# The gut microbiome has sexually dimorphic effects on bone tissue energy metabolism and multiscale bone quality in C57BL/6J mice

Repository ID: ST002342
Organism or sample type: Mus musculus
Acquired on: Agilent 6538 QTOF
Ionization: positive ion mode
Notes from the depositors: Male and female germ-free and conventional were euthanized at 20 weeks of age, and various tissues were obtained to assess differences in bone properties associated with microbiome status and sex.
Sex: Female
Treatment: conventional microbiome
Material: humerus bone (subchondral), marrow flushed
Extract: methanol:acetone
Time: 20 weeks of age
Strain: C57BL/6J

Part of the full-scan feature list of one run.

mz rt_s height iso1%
457.967 247 1.4e4 -
773.934 247 1.2e4 -
441.988 247 1.1e4 -
334.949 247 1.1e4 -
673.330 248 1.6e5 31
348.923 248 3.8e4 -
340.176 248 1.7e4 -
187.955 251 1.5e4 -
106.108 251 1.1e4 -
640.354 252 1.5e4 60
638.367 255 1.0e4 62
717.363 262 9.6e4 38
701.385 262 3.3e4 35
362.189 262 2.1e4 -
203.929 262 1.8e4 -
364.901 262 1.3e4 -
201.928 264 9.0e4 -
670.356 264 1.1e4 77
370.175 264 1.1e4 -
105.951 269 3.5e4 -
337.902 269 9.9e3 -
102.127 271 3.9e5 7
112.895 271 2.2e4 -
167.152 271 2.0e4 -
114.891 271 1.3e4 -
103.952 273 7.3e4 -
830.505 274 2.8e4 -
122.923 274 2.0e4 -
786.494 275 1.6e4 -
806.497 275 1.1e4 45
392.186 277 1.9e4 44
761.388 278 6.8e4 35
400.174 278 1.7e4 -
104.229 278 1.7e4 -
218.170 278 1.5e4 -
745.408 278 1.3e4 -
104.303 278 1.0e4 -
192.010 282 7.3e4 -
120.097 282 4.7e4 -
176.159 282 3.5e4 -
